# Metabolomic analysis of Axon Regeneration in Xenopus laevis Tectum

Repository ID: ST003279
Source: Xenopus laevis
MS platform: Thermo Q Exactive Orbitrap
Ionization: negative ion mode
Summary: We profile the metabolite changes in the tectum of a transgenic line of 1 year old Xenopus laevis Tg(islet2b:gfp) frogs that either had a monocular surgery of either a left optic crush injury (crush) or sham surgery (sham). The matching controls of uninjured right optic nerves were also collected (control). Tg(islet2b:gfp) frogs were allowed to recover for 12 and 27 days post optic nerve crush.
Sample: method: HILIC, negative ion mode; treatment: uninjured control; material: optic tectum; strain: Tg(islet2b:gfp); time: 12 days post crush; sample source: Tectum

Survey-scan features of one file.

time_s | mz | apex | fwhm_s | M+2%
43 | 68.994 | 1.3e4 | 12 | -
44 | 198.808 | 2.3e4 | 8 | -
44 | 102.956 | 8.4e3 | 4 | -
45 | 193.815 | 5.2e4 | 4 | -
45 | 159.869 | 3.6e4 | 4 | -
45 | 185.865 | 2.8e4 | 5 | -
45 | 128.959 | 1.5e4 | 5 | -
46 | 146.965 | 1.1e5 | 5 | -
46 | 107.993 | 8.3e4 | 5 | -
46 | 190.928 | 2.2e4 | 4 | -
47 | 158.990 | 1.2e5 | 20 | -
47 | 221.800 | 1.1e5 | 9 | -
47 | 239.904 | 1.3e4 | 5 | -
47 | 137.994 | 1.1e4 | 13 | -
48 | 241.899 | 2.2e5 | 5 | 36
48 | 162.838 | 2.2e5 | 6 | -
48 | 80.974 | 2.0e5 | 4 | 37
48 | 129.975 | 1.3e5 | 4 | -
48 | 164.835 | 7.2e4 | 5 | -
48 | 207.836 | 6.7e4 | 4 | -
48 | 159.869 | 5.7e4 | 3 | -
48 | 180.972 | 5.1e4 | 4 | -
48 | 119.946 | 4.8e4 | 6 | -
48 | 138.859 | 4.7e4 | 6 | -
48 | 212.884 | 4.5e4 | 5 | -
48 | 137.008 | 3.9e4 | 4 | -
48 | 421.227 | 3.8e4 | 5 | -
48 | 102.956 | 3.0e4 | 4 | -
48 | 245.895 | 2.7e4 | 5 | -
48 | 139.001 | 2.7e4 | 15 | -
48 | 231.943 | 2.5e4 | 5 | -
48 | 197.963 | 2.4e4 | 6 | -
48 | 85.998 | 2.4e4 | 4 | -
48 | 209.833 | 2.3e4 | 4 | -
48 | 197.889 | 2.1e4 | 5 | -
48 | 248.960 | 2.0e4 | 6 | -
48 | 305.963 | 1.9e4 | 5 | -
48 | 109.998 | 1.9e4 | 4 | -
48 | 207.918 | 1.8e4 | 5 | -
48 | 186.897 | 1.8e4 | 6 | -
48 | 163.907 | 1.8e4 | 7 | -
48 | 224.909 | 1.6e4 | 5 | -
48 | 94.003 | 1.5e4 | 5 | -
48 | 170.870 | 1.5e4 | 5 | -
48 | 121.943 | 1.5e4 | 5 | -
48 | 176.817 | 1.5e4 | 7 | -
48 | 159.878 | 1.4e4 | 6 | -
48 | 249.099 | 1.4e4 | 8 | -
48 | 277.131 | 1.3e4 | 8 | -
48 | 104.953 | 1.2e4 | 4 | -
48 | 105.959 | 1.2e4 | 12 | -
48 | 196.946 | 1.2e4 | 5 | -
48 | 258.916 | 1.2e4 | 7 | -
48 | 180.899 | 1.1e4 | 5 | -
48 | 224.803 | 1.1e4 | 10 | -
48 | 135.970 | 1.1e4 | 10 | -
48 | 197.812 | 1.1e4 | 10 | -
48 | 248.973 | 1.0e4 | 14 | -
48 | 161.875 | 9.9e3 | 6 | -
48 | 255.822 | 9.8e3 | 6 | -
48 | 168.886 | 9.8e3 | 6 | -
48 | 82.953 | 9.8e3 | 4 | -
48 | 316.948 | 9.7e3 | 5 | -
48 | 124.983 | 9.7e3 | 5 | -
48 | 143.864 | 9.6e3 | 6 | -
48 | 325.185 | 9.6e3 | 4 | -
48 | 240.902 | 9.6e3 | 4 | -
48 | 148.006 | 9.1e3 | 7 | -
48 | 170.943 | 8.9e3 | 5 | -
48 | 172.867 | 8.6e3 | 6 | -
48 | 264.935 | 8.6e3 | 5 | -
53 | 157.871 | 1.8e5 | 6 | -
53 | 221.800 | 1.6e5 | 9 | -
53 | 129.975 | 1.5e5 | 4 | -
53 | 107.993 | 1.1e5 | 3 | -
53 | 193.815 | 1.0e5 | 8 | -
53 | 191.855 | 1.0e5 | 4 | -
53 | 208.064 | 1.0e5 | 20 | -
53 | 158.990 | 9.4e4 | 12 | -
53 | 157.870 | 9.0e4 | 5 | -
53 | 164.835 | 8.8e4 | 4 | -
53 | 173.091 | 8.2e4 | 8 | -
53 | 159.869 | 7.2e4 | 5 | -
53 | 205.839 | 6.8e4 | 4 | -
53 | 222.830 | 6.6e4 | 8 | -
53 | 190.928 | 6.5e4 | 4 | -
53 | 119.946 | 6.5e4 | 4 | -
53 | 207.836 | 6.4e4 | 4 | -
53 | 185.865 | 6.3e4 | 4 | -
53 | 212.884 | 6.0e4 | 5 | -
53 | 180.972 | 5.9e4 | 4 | -
53 | 138.859 | 5.7e4 | 5 | -
53 | 128.959 | 5.0e4 | 3 | -
53 | 198.808 | 4.9e4 | 8 | -
53 | 137.008 | 4.7e4 | 4 | -
53 | 196.811 | 3.7e4 | 5 | -
53 | 159.878 | 3.6e4 | 4 | -
53 | 245.895 | 3.5e4 | 4 | -
53 | 123.901 | 3.5e4 | 13 | -
53 | 82.971 | 3.5e4 | 6 | -
53 | 197.963 | 2.8e4 | 7 | -
53 | 141.867 | 2.8e4 | 4 | -
53 | 231.943 | 2.7e4 | 4 | -
53 | 248.960 | 2.7e4 | 4 | -
53 | 207.918 | 2.6e4 | 4 | -
53 | 197.889 | 2.5e4 | 5 | -
53 | 178.815 | 2.5e4 | 7 | -
53 | 109.998 | 2.5e4 | 7 | -
53 | 176.817 | 2.4e4 | 4 | -
53 | 121.943 | 2.2e4 | 4 | -
53 | 224.909 | 2.1e4 | 4 | -
53 | 203.799 | 2.1e4 | 7 | -
53 | 209.833 | 2.0e4 | 4 | -
53 | 68.994 | 1.9e4 | 19 | -
53 | 239.904 | 1.9e4 | 4 | -
53 | 142.896 | 1.8e4 | 8 | -
53 | 170.870 | 1.8e4 | 4 | -
53 | 180.899 | 1.7e4 | 4 | -
53 | 307.961 | 1.7e4 | 8 | -
53 | 143.864 | 1.7e4 | 4 | -
53 | 249.099 | 1.7e4 | 7 | -
53 | 158.846 | 1.7e4 | 7 | -
53 | 102.956 | 1.7e4 | 4 | -
53 | 161.875 | 1.6e4 | 4 | -
53 | 258.916 | 1.5e4 | 5 | -
53 | 240.902 | 1.4e4 | 4 | -
53 | 257.819 | 1.4e4 | 4 | -
53 | 263.115 | 1.3e4 | 5 | -
53 | 135.970 | 1.3e4 | 4 | -
53 | 316.948 | 1.3e4 | 5 | -
53 | 168.886 | 1.3e4 | 6 | -
53 | 197.803 | 1.2e4 | 17 | -
53 | 186.001 | 1.2e4 | 7 | -
53 | 255.822 | 1.2e4 | 4 | -
53 | 188.894 | 1.2e4 | 5 | -
53 | 210.867 | 1.1e4 | 5 | -
53 | 166.832 | 1.1e4 | 4 | -
53 | 162.939 | 1.1e4 | 4 | -
53 | 122.893 | 1.0e4 | 4 | -
53 | 265.877 | 9.9e3 | 4 | -
53 | 145.949 | 9.8e3 | 22 | -
53 | 213.883 | 9.7e3 | 5 | -
53 | 236.081 | 9.7e3 | 4 | -
53 | 275.906 | 9.4e3 | 5 | -
53 | 138.005 | 9.2e3 | 4 | -
53 | 170.943 | 9.1e3 | 5 | -
53 | 144.894 | 8.2e3 | 6 | -
53 | 199.886 | 8.1e3 | 6 | -
53 | 166.907 | 8.1e3 | 4 | -
56 | 139.001 | 1.7e4 | 5 | -
57 | 107.993 | 5.6e4 | 4 | -
61 | 160.841 | 2.0e5 | 3 | -
61 | 146.965 | 1.8e5 | 7 | -
61 | 157.871 | 1.5e5 | 5 | 41
61 | 129.975 | 1.1e5 | 7 | -
61 | 205.839 | 6.3e4 | 7 | -
61 | 191.855 | 6.3e4 | 4 | -
61 | 207.836 | 6.1e4 | 7 | -
61 | 119.946 | 3.6e4 | 7 | -
61 | 128.959 | 2.9e4 | 3 | -
61 | 209.833 | 2.4e4 | 6 | -
61 | 231.943 | 2.0e4 | 6 | -
61 | 163.907 | 1.9e4 | 10 | -
61 | 197.889 | 1.6e4 | 6 | -
61 | 224.803 | 1.5e4 | 5 | -
61 | 158.846 | 1.5e4 | 6 | -
61 | 137.994 | 1.4e4 | 5 | -
61 | 161.875 | 1.4e4 | 6 | -
61 | 224.909 | 1.2e4 | 7 | -
61 | 102.956 | 1.1e4 | 4 | -
61 | 255.822 | 9.8e3 | 7 | -
61 | 162.939 | 8.8e3 | 5 | -
61 | 188.894 | 8.2e3 | 6 | -
62 | 241.899 | 1.7e5 | 7 | -
62 | 180.972 | 4.2e4 | 5 | -
62 | 421.227 | 3.6e4 | 5 | -
62 | 82.971 | 2.9e4 | 5 | -
62 | 248.961 | 2.1e4 | 6 | -
62 | 105.959 | 1.3e4 | 13 | -
62 | 170.870 | 9.8e3 | 7 | -
62 | 191.903 | 9.1e3 | 14 | -
62 | 85.998 | 8.2e3 | 8 | -
62 | 265.951 | 8.2e3 | 5 | -
63 | 162.838 | 1.8e5 | 6 | -
63 | 216.877 | 1.6e5 | 7 | -
63 | 107.993 | 1.0e5 | 6 | -
63 | 136.861 | 7.5e4 | 10 | -
63 | 243.899 | 5.6e4 | 7 | -
63 | 224.827 | 5.1e4 | 14 | -
63 | 138.859 | 4.3e4 | 12 | -
63 | 185.865 | 4.2e4 | 6 | -
63 | 92.006 | 3.9e4 | 6 | -
63 | 212.884 | 3.1e4 | 7 | -
63 | 190.928 | 3.0e4 | 6 | -
63 | 128.959 | 2.5e4 | 3 | -
63 | 245.895 | 2.3e4 | 7 | -
63 | 197.963 | 1.9e4 | 7 | -
63 | 207.918 | 1.8e4 | 5 | -
63 | 200.805 | 1.7e4 | 7 | -
63 | 239.904 | 1.4e4 | 6 | -
63 | 102.956 | 1.2e4 | 4 | -
63 | 197.812 | 1.0e4 | 5 | -
63 | 180.899 | 8.9e3 | 6 | -
63 | 264.935 | 8.8e3 | 16 | -
63 | 135.970 | 8.7e3 | 7 | -
63 | 196.947 | 8.4e3 | 8 | -
64 | 160.841 | 1.9e5 | 7 | -
64 | 221.800 | 1.6e5 | 8 | -
64 | 196.811 | 3.0e4 | 12 | -
64 | 139.001 | 2.1e4 | 20 | -
64 | 226.824 | 1.7e4 | 12 | -
64 | 141.867 | 1.7e4 | 7 | -
64 | 109.998 | 1.5e4 | 7 | -
64 | 143.864 | 1.1e4 | 6 | -
64 | 257.819 | 1.0e4 | 7 | -
64 | 213.883 | 8.9e3 | 7 | -
64 | 148.007 | 8.5e3 | 12 | -
68 | 84.989 | 1.2e4 | 36 | -
68 | 148.952 | 1.0e4 | 8 | -
69 | 162.838 | 1.3e5 | 5 | -
69 | 129.975 | 7.1e4 | 4 | -
69 | 137.008 | 3.7e4 | 4 | -
69 | 194.988 | 1.7e4 | 34 | -
69 | 68.994 | 1.4e4 | 4 | -
70 | 134.865 | 8.3e4 | 5 | -
74 | 193.815 | 5.6e4 | 6 | -
75 | 212.884 | 3.2e4 | 6 | -
75 | 186.897 | 1.8e4 | 4 | -
75 | 224.803 | 1.4e4 | 6 | -
75 | 137.994 | 1.3e4 | 6 | -
76 | 221.800 | 2.1e5 | 12 | -
76 | 216.877 | 1.4e5 | 17 | -
76 | 191.855 | 4.2e4 | 5 | -
76 | 138.859 | 3.8e4 | 5 | -
76 | 161.875 | 8.2e3 | 6 | -
77 | 107.993 | 8.5e4 | 6 | -
77 | 178.880 | 7.5e4 | 5 | -
77 | 92.006 | 3.4e4 | 5 | -
77 | 190.928 | 2.4e4 | 6 | -
77 | 109.998 | 1.9e4 | 12 | -
77 | 128.959 | 1.9e4 | 5 | -
77 | 194.988 | 1.7e4 | 6 | -
77 | 135.004 | 1.4e4 | 7 | -
77 | 102.956 | 1.3e4 | 4 | -
77 | 186.001 | 1.2e4 | 8 | -
77 | 94.003 | 1.2e4 | 8 | -
78 | 178.977 | 1.4e5 | 22 | -
78 | 105.959 | 1.0e4 | 8 | -
80 | 68.994 | 1.9e4 | 10 | -
80 | 194.988 | 1.7e4 | 4 | -
81 | 162.838 | 1.5e5 | 10 | -
81 | 191.855 | 4.2e4 | 5 | -
81 | 137.008 | 2.0e4 | 4 | -
81 | 224.803 | 1.6e4 | 6 | -
81 | 168.886 | 8.1e3 | 9 | -
84 | 178.977 | 1.5e5 | 10 | -
84 | 157.871 | 1.4e5 | 12 | -
84 | 178.880 | 8.6e4 | 10 | -
84 | 157.870 | 7.1e4 | 10 | -
84 | 68.994 | 2.1e4 | 7 | -
84 | 109.998 | 2.1e4 | 8 | -
84 | 84.989 | 1.6e4 | 18 | -
85 | 146.965 | 1.1e5 | 9 | -
85 | 107.993 | 8.1e4 | 8 | -
85 | 193.815 | 7.0e4 | 23 | -
85 | 129.975 | 5.5e4 | 6 | -
85 | 92.006 | 4.2e4 | 7 | -
85 | 191.855 | 4.0e4 | 6 | -
85 | 138.859 | 4.0e4 | 10 | -
85 | 123.901 | 3.8e4 | 25 | -
85 | 198.808 | 3.2e4 | 18 | -
85 | 82.971 | 3.0e4 | 18 | -
85 | 190.928 | 2.1e4 | 7 | -
85 | 142.896 | 1.8e4 | 30 | -
85 | 93.007 | 1.7e4 | 4 | -
85 | 105.959 | 1.5e4 | 9 | -
85 | 197.963 | 1.4e4 | 6 | -
85 | 94.003 | 9.9e3 | 13 | -
86 | 119.946 | 3.0e4 | 10 | -
86 | 196.811 | 2.4e4 | 10 | -
86 | 224.803 | 1.3e4 | 9 | -
86 | 143.864 | 1.0e4 | 9 | -
88 | 221.800 | 1.8e5 | 12 | -
88 | 136.861 | 8.0e4 | 23 | -
88 | 164.835 | 4.5e4 | 9 | -
88 | 197.803 | 8.8e3 | 18 | -
91 | 148.952 | 1.1e4 | 16 | -
92 | 178.880 | 5.8e4 | 4 | -
92 | 68.994 | 1.9e4 | 5 | -
95 | 159.869 | 4.6e4 | 7 | -
95 | 138.859 | 3.5e4 | 10 | -
95 | 109.998 | 1.6e4 | 5 | -
95 | 224.803 | 1.6e4 | 7 | -
100 | 178.977 | 1.9e5 | 12 | -
100 | 146.965 | 1.9e5 | 4 | -
100 | 158.990 | 1.7e5 | 10 | -
100 | 107.993 | 1.6e5 | 5 | -
100 | 80.974 | 1.6e5 | 5 | -
100 | 129.975 | 1.5e5 | 4 | -
100 | 208.064 | 1.3e5 | 21 | -
100 | 191.855 | 1.1e5 | 3 | -
100 | 190.928 | 1.1e5 | 5 | -
100 | 159.869 | 1.0e5 | 7 | -
100 | 178.880 | 9.8e4 | 8 | -
100 | 164.835 | 9.4e4 | 5 | -
100 | 138.859 | 8.1e4 | 7 | -
100 | 205.839 | 8.1e4 | 4 | -
100 | 92.006 | 8.0e4 | 4 | -
100 | 180.972 | 7.4e4 | 4 | -
100 | 207.836 | 7.3e4 | 5 | -
100 | 123.901 | 7.2e4 | 9 | -
100 | 185.865 | 7.1e4 | 5 | -
100 | 193.815 | 6.7e4 | 14 | -
100 | 212.884 | 6.3e4 | 5 | -
100 | 137.008 | 6.0e4 | 4 | -
100 | 128.959 | 5.7e4 | 4 | -
100 | 421.227 | 5.5e4 | 6 | -
100 | 119.946 | 5.0e4 | 5 | -
100 | 186.897 | 4.3e4 | 4 | -
100 | 139.001 | 4.2e4 | 16 | -
100 | 197.889 | 4.0e4 | 4 | -
100 | 159.878 | 3.9e4 | 4 | -
100 | 207.918 | 3.7e4 | 4 | -
100 | 245.895 | 3.7e4 | 5 | -
100 | 93.007 | 3.2e4 | 4 | -
100 | 178.815 | 3.1e4 | 9 | -
100 | 109.998 | 3.1e4 | 6 | -
100 | 68.994 | 2.9e4 | 12 | -
100 | 305.964 | 2.9e4 | 9 | 85
100 | 176.817 | 2.8e4 | 5 | -
100 | 224.803 | 2.7e4 | 9 | -
100 | 209.833 | 2.7e4 | 4 | -
100 | 180.899 | 2.7e4 | 4 | -
100 | 197.963 | 2.7e4 | 5 | -
100 | 141.867 | 2.7e4 | 4 | -
100 | 224.909 | 2.7e4 | 4 | -
100 | 248.961 | 2.5e4 | 4 | -
100 | 239.904 | 2.4e4 | 4 | -
100 | 84.989 | 2.2e4 | 15 | -
100 | 170.870 | 2.2e4 | 5 | -
100 | 249.099 | 2.1e4 | 10 | -
100 | 258.916 | 2.1e4 | 4 | -
100 | 161.875 | 2.0e4 | 4 | -
100 | 189.931 | 1.9e4 | 4 | -
100 | 137.994 | 1.8e4 | 13 | -
100 | 121.943 | 1.7e4 | 7 | -
100 | 186.103 | 1.7e4 | 27 | -
100 | 118.004 | 1.7e4 | 30 | -
100 | 235.926 | 1.7e4 | 4 | -
100 | 143.864 | 1.6e4 | 5 | -
100 | 188.894 | 1.6e4 | 6 | -
100 | 85.998 | 1.6e4 | 10 | -
100 | 172.867 | 1.5e4 | 7 | -
100 | 135.970 | 1.5e4 | 12 | -
100 | 148.007 | 1.4e4 | 6 | -
100 | 275.906 | 1.3e4 | 4 | -
100 | 210.867 | 1.3e4 | 6 | -
100 | 265.878 | 1.3e4 | 4 | -
100 | 231.943 | 1.2e4 | 13 | -
100 | 168.886 | 1.2e4 | 5 | -
100 | 240.902 | 1.2e4 | 7 | -
100 | 316.948 | 1.2e4 | 5 | -
100 | 145.949 | 1.2e4 | 4 | -
100 | 196.947 | 1.1e4 | 5 | -
100 | 199.886 | 1.1e4 | 5 | -
100 | 248.887 | 1.1e4 | 5 | -
100 | 213.916 | 1.1e4 | 7 | -
100 | 264.935 | 1.1e4 | 6 | -
100 | 173.084 | 1.1e4 | 14 | -
100 | 325.185 | 1.0e4 | 4 | -
100 | 166.907 | 9.9e3 | 4 | -
100 | 170.944 | 9.9e3 | 5 | -
100 | 104.953 | 9.6e3 | 7 | -
100 | 138.005 | 9.4e3 | 6 | -
100 | 230.766 | 9.2e3 | 5 | -
100 | 255.771 | 9.1e3 | 7 | -
100 | 165.906 | 9.0e3 | 10 | -
100 | 257.819 | 9.0e3 | 6 | -
100 | 182.896 | 8.9e3 | 7 | -
100 | 265.951 | 8.4e3 | 9 | -
101 | 220.814 | 3.3e4 | 12 | -
101 | 142.896 | 2.6e4 | 16 | -
101 | 196.811 | 2.4e4 | 17 | -
101 | 194.988 | 2.4e4 | 26 | -
101 | 105.959 | 2.2e4 | 6 | -
101 | 183.897 | 1.1e4 | 7 | -
101 | 226.801 | 1.0e4 | 8 | -
105 | 129.975 | 4.7e4 | 5 | -
105 | 173.084 | 8.1e3 | 6 | -
107 | 137.994 | 1.2e4 | 4 | -
110 | 68.994 | 3.1e4 | 5 | -
111 | 178.880 | 1.0e5 | 10 | -
111 | 107.993 | 3.4e4 | 4 | -
111 | 105.959 | 1.8e4 | 9 | -
111 | 148.952 | 1.7e4 | 10 | -
112 | 160.841 | 1.6e5 | 12 | -
112 | 139.001 | 3.9e4 | 8 | -
112 | 186.103 | 3.0e4 | 7 | -
112 | 109.998 | 2.4e4 | 4 | -
112 | 180.972 | 2.2e4 | 4 | -
